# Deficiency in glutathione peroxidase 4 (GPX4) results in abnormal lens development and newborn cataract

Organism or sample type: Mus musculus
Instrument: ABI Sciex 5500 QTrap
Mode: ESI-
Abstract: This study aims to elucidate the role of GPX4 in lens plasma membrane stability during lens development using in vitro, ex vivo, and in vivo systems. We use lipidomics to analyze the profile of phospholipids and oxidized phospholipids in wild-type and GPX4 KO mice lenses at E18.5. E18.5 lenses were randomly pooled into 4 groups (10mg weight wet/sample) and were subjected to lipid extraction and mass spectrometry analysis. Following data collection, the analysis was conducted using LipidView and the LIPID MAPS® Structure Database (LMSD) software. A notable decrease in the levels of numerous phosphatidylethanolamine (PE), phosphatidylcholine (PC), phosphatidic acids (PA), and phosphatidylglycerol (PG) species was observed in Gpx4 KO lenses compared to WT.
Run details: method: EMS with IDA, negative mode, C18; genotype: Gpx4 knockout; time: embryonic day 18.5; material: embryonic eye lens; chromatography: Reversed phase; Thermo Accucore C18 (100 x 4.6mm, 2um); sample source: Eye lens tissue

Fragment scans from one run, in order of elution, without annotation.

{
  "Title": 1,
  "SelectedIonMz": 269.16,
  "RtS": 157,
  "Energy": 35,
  "peaks": [
  {"mz": 253.29, "intensity": 4},
  {"mz": 250.59, "intensity": 16},
  {"mz": 248.33, "intensity": 100},
  {"mz": 240.46, "intensity": 20},
  {"mz": 230.04, "intensity": 2},
  {"mz": 228.44, "intensity": 77},
  {"mz": 224.48, "intensity": 25},
  {"mz": 220.34, "intensity": 17},
  {"mz": 210.26, "intensity": 6},
  {"mz": 209.09, "intensity": 3},
  {"mz": 208.42, "intensity": 15},
  {"mz": 204.30, "intensity": 16},
  {"mz": 200.37, "intensity": 15},
  {"mz": 196.23, "intensity": 2},
  {"mz": 188.44, "intensity": 13},
  {"mz": 184.42, "intensity": 29},
  {"mz": 182.20, "intensity": 26},
  {"mz": 172.45, "intensity": 14},
  {"mz": 164.28, "intensity": 53},
  {"mz": 136.34, "intensity": 13},
  {"mz": 116.32, "intensity": 24}
]
}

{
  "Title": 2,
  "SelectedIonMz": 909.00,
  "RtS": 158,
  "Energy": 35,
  "peaks": [
  {"mz": 828.94, "intensity": 34},
  {"mz": 776.47, "intensity": 24},
  {"mz": 742.61, "intensity": 21},
  {"mz": 724.74, "intensity": 21},
  {"mz": 666.44, "intensity": 17},
  {"mz": 664.84, "intensity": 17},
  {"mz": 662.86, "intensity": 14},
  {"mz": 660.60, "intensity": 93},
  {"mz": 640.61, "intensity": 38},
  {"mz": 600.64, "intensity": 17},
  {"mz": 578.60, "intensity": 17},
  {"mz": 558.39, "intensity": 28},
  {"mz": 551.46, "intensity": 14},
  {"mz": 548.49, "intensity": 21},
  {"mz": 540.39, "intensity": 34},
  {"mz": 538.43, "intensity": 24},
  {"mz": 534.36, "intensity": 41},
  {"mz": 530.46, "intensity": 14},
  {"mz": 504.46, "intensity": 14},
  {"mz": 492.26, "intensity": 28},
  {"mz": 476.31, "intensity": 24},
  {"mz": 446.28, "intensity": 28},
  {"mz": 442.35, "intensity": 24},
  {"mz": 434.62, "intensity": 38},
  {"mz": 426.26, "intensity": 17},
  {"mz": 380.42, "intensity": 45},
  {"mz": 378.20, "intensity": 100},
  {"mz": 376.34, "intensity": 31},
  {"mz": 374.46, "intensity": 55},
  {"mz": 356.46, "intensity": 14},
  {"mz": 354.33, "intensity": 21},
  {"mz": 352.47, "intensity": 21},
  {"mz": 350.66, "intensity": 45},
  {"mz": 346.44, "intensity": 31},
  {"mz": 334.32, "intensity": 72},
  {"mz": 298.53, "intensity": 24}
]
}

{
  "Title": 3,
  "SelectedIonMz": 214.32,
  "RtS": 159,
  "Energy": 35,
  "peaks": [
  {"mz": 214.42, "intensity": 28},
  {"mz": 196.56, "intensity": 6},
  {"mz": 156.16, "intensity": 14},
  {"mz": 155.38, "intensity": 100}
]
}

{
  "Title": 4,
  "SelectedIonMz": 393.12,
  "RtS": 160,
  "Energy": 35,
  "peaks": [
  {"mz": 374.58, "intensity": 32},
  {"mz": 372.39, "intensity": 89},
  {"mz": 356.69, "intensity": 6},
  {"mz": 353.97, "intensity": 11},
  {"mz": 352.46, "intensity": 100},
  {"mz": 346.40, "intensity": 26},
  {"mz": 344.35, "intensity": 6},
  {"mz": 334.08, "intensity": 6},
  {"mz": 332.42, "intensity": 42},
  {"mz": 328.33, "intensity": 13},
  {"mz": 324.46, "intensity": 11},
  {"mz": 308.34, "intensity": 31},
  {"mz": 306.37, "intensity": 12},
  {"mz": 304.47, "intensity": 11},
  {"mz": 301.60, "intensity": 10},
  {"mz": 300.36, "intensity": 16},
  {"mz": 292.34, "intensity": 11},
  {"mz": 290.27, "intensity": 24},
  {"mz": 288.05, "intensity": 14},
  {"mz": 284.30, "intensity": 5},
  {"mz": 282.35, "intensity": 13},
  {"mz": 272.42, "intensity": 9},
  {"mz": 268.28, "intensity": 8},
  {"mz": 254.16, "intensity": 5},
  {"mz": 248.10, "intensity": 8},
  {"mz": 247.20, "intensity": 5},
  {"mz": 244.56, "intensity": 11},
  {"mz": 242.10, "intensity": 22},
  {"mz": 236.07, "intensity": 9},
  {"mz": 224.40, "intensity": 23},
  {"mz": 222.49, "intensity": 16},
  {"mz": 200.63, "intensity": 6},
  {"mz": 182.24, "intensity": 6},
  {"mz": 172.34, "intensity": 5},
  {"mz": 171.53, "intensity": 9},
  {"mz": 146.26, "intensity": 12}
]
}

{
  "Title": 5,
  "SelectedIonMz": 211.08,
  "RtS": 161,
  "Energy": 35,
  "peaks": [
  {"mz": 190.50, "intensity": 69},
  {"mz": 183.12, "intensity": 3},
  {"mz": 182.26, "intensity": 18},
  {"mz": 174.46, "intensity": 15},
  {"mz": 173.30, "intensity": 7},
  {"mz": 172.46, "intensity": 41},
  {"mz": 170.30, "intensity": 88},
  {"mz": 166.39, "intensity": 100},
  {"mz": 156.60, "intensity": 6},
  {"mz": 155.17, "intensity": 25},
  {"mz": 154.30, "intensity": 7},
  {"mz": 146.56, "intensity": 32},
  {"mz": 142.31, "intensity": 37},
  {"mz": 138.34, "intensity": 13},
  {"mz": 136.20, "intensity": 5},
  {"mz": 126.00, "intensity": 8},
  {"mz": 122.46, "intensity": 5},
  {"mz": 116.24, "intensity": 26}
]
}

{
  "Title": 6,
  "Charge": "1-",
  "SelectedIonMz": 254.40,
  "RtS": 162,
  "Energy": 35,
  "peaks": [
  {"mz": 254.50, "intensity": 100},
  {"mz": 214.58, "intensity": 16},
  {"mz": 214.29, "intensity": 7},
  {"mz": 209.51, "intensity": 32},
  {"mz": 208.02, "intensity": 2},
  {"mz": 194.49, "intensity": 22},
  {"mz": 186.66, "intensity": 5},
  {"mz": 186.18, "intensity": 2},
  {"mz": 170.40, "intensity": 53},
  {"mz": 166.62, "intensity": 52},
  {"mz": 158.37, "intensity": 12},
  {"mz": 150.27, "intensity": 3},
  {"mz": 143.21, "intensity": 7},
  {"mz": 142.31, "intensity": 47},
  {"mz": 140.13, "intensity": 9},
  {"mz": 122.56, "intensity": 6},
  {"mz": 104.36, "intensity": 45},
  {"mz": 102.29, "intensity": 10}
]
}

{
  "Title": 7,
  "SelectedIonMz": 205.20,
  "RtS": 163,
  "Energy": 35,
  "peaks": [
  {"mz": 184.42, "intensity": 42},
  {"mz": 176.37, "intensity": 16},
  {"mz": 164.33, "intensity": 100},
  {"mz": 160.22, "intensity": 20},
  {"mz": 158.86, "intensity": 20},
  {"mz": 156.08, "intensity": 12},
  {"mz": 154.34, "intensity": 5},
  {"mz": 144.39, "intensity": 12},
  {"mz": 140.23, "intensity": 27},
  {"mz": 122.40, "intensity": 6},
  {"mz": 120.35, "intensity": 38},
  {"mz": 116.24, "intensity": 34}
]
}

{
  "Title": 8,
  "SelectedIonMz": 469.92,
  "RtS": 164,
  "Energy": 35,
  "peaks": [
  {"mz": 459.43, "intensity": 18},
  {"mz": 449.51, "intensity": 100},
  {"mz": 429.39, "intensity": 48},
  {"mz": 411.25, "intensity": 13},
  {"mz": 409.35, "intensity": 73},
  {"mz": 405.53, "intensity": 28},
  {"mz": 403.56, "intensity": 20},
  {"mz": 401.28, "intensity": 26},
  {"mz": 400.27, "intensity": 13},
  {"mz": 399.43, "intensity": 28},
  {"mz": 389.43, "intensity": 50},
  {"mz": 385.28, "intensity": 41},
  {"mz": 383.45, "intensity": 13},
  {"mz": 377.54, "intensity": 24},
  {"mz": 369.27, "intensity": 45},
  {"mz": 365.62, "intensity": 23},
  {"mz": 361.29, "intensity": 14},
  {"mz": 352.42, "intensity": 53},
  {"mz": 349.42, "intensity": 36},
  {"mz": 345.43, "intensity": 55},
  {"mz": 325.42, "intensity": 37},
  {"mz": 323.61, "intensity": 36},
  {"mz": 322.34, "intensity": 16},
  {"mz": 313.41, "intensity": 32},
  {"mz": 306.98, "intensity": 19},
  {"mz": 305.52, "intensity": 89},
  {"mz": 302.33, "intensity": 26},
  {"mz": 301.57, "intensity": 48},
  {"mz": 299.47, "intensity": 21},
  {"mz": 298.32, "intensity": 16},
  {"mz": 297.39, "intensity": 29},
  {"mz": 285.35, "intensity": 14},
  {"mz": 172.27, "intensity": 57},
  {"mz": 171.48, "intensity": 77},
  {"mz": 170.38, "intensity": 49},
  {"mz": 152.31, "intensity": 27}
]
}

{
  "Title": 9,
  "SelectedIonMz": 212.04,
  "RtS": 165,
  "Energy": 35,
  "peaks": [
  {"mz": 196.54, "intensity": 14},
  {"mz": 193.25, "intensity": 12},
  {"mz": 192.12, "intensity": 12},
  {"mz": 191.32, "intensity": 38},
  {"mz": 184.46, "intensity": 14},
  {"mz": 183.40, "intensity": 47},
  {"mz": 181.11, "intensity": 6},
  {"mz": 173.33, "intensity": 21},
  {"mz": 171.35, "intensity": 16},
  {"mz": 169.54, "intensity": 28},
  {"mz": 168.33, "intensity": 45},
  {"mz": 167.41, "intensity": 68},
  {"mz": 166.21, "intensity": 27},
  {"mz": 156.46, "intensity": 43},
  {"mz": 156.04, "intensity": 15},
  {"mz": 155.33, "intensity": 100},
  {"mz": 147.40, "intensity": 62},
  {"mz": 143.31, "intensity": 27},
  {"mz": 137.16, "intensity": 37},
  {"mz": 122.31, "intensity": 26}
]
}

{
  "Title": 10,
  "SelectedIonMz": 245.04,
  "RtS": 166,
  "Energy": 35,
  "peaks": [
  {"mz": 227.04, "intensity": 12},
  {"mz": 224.21, "intensity": 79},
  {"mz": 216.40, "intensity": 61},
  {"mz": 205.23, "intensity": 13},
  {"mz": 204.47, "intensity": 100},
  {"mz": 200.30, "intensity": 13},
  {"mz": 199.15, "intensity": 4},
  {"mz": 198.24, "intensity": 34},
  {"mz": 196.80, "intensity": 3},
  {"mz": 196.35, "intensity": 5},
  {"mz": 187.10, "intensity": 3},
  {"mz": 186.12, "intensity": 5},
  {"mz": 184.48, "intensity": 12},
  {"mz": 180.23, "intensity": 93},
  {"mz": 178.32, "intensity": 20},
  {"mz": 168.53, "intensity": 10},
  {"mz": 164.20, "intensity": 10},
  {"mz": 160.29, "intensity": 16},
  {"mz": 156.36, "intensity": 12},
  {"mz": 152.26, "intensity": 37},
  {"mz": 146.16, "intensity": 3},
  {"mz": 132.30, "intensity": 14},
  {"mz": 118.20, "intensity": 5},
  {"mz": 108.25, "intensity": 4}
]
}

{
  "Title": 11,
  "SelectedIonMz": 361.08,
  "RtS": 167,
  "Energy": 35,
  "peaks": [
  {"mz": 342.45, "intensity": 24},
  {"mz": 340.45, "intensity": 100},
  {"mz": 320.52, "intensity": 69},
  {"mz": 318.59, "intensity": 8},
  {"mz": 316.28, "intensity": 10},
  {"mz": 314.61, "intensity": 73},
  {"mz": 301.28, "intensity": 4},
  {"mz": 300.36, "intensity": 56},
  {"mz": 296.32, "intensity": 7},
  {"mz": 280.49, "intensity": 14},
  {"mz": 276.94, "intensity": 4},
  {"mz": 272.45, "intensity": 9},
  {"mz": 256.39, "intensity": 11},
  {"mz": 252.36, "intensity": 11},
  {"mz": 248.45, "intensity": 11},
  {"mz": 236.53, "intensity": 9},
  {"mz": 234.49, "intensity": 14},
  {"mz": 232.23, "intensity": 3},
  {"mz": 228.33, "intensity": 13},
  {"mz": 218.18, "intensity": 4},
  {"mz": 196.34, "intensity": 17},
  {"mz": 192.25, "intensity": 8},
  {"mz": 132.15, "intensity": 6},
  {"mz": 112.40, "intensity": 11}
]
}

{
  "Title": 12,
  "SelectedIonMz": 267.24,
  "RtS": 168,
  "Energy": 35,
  "peaks": [
  {"mz": 248.43, "intensity": 19},
  {"mz": 246.38, "intensity": 70},
  {"mz": 246.00, "intensity": 5},
  {"mz": 239.16, "intensity": 5},
  {"mz": 238.44, "intensity": 15},
  {"mz": 226.21, "intensity": 100},
  {"mz": 223.15, "intensity": 8},
  {"mz": 222.42, "intensity": 15},
  {"mz": 221.01, "intensity": 10},
  {"mz": 218.39, "intensity": 94},
  {"mz": 216.22, "intensity": 39},
  {"mz": 206.22, "intensity": 96},
  {"mz": 202.38, "intensity": 33},
  {"mz": 198.22, "intensity": 70},
  {"mz": 187.68, "intensity": 15},
  {"mz": 182.43, "intensity": 83},
  {"mz": 180.12, "intensity": 34},
  {"mz": 178.39, "intensity": 12},
  {"mz": 168.18, "intensity": 5},
  {"mz": 167.21, "intensity": 8},
  {"mz": 164.65, "intensity": 28},
  {"mz": 162.38, "intensity": 31},
  {"mz": 160.20, "intensity": 5},
  {"mz": 158.35, "intensity": 12},
  {"mz": 154.33, "intensity": 23},
  {"mz": 138.48, "intensity": 15},
  {"mz": 134.16, "intensity": 26},
  {"mz": 118.32, "intensity": 38},
  {"mz": 116.26, "intensity": 15}
]
}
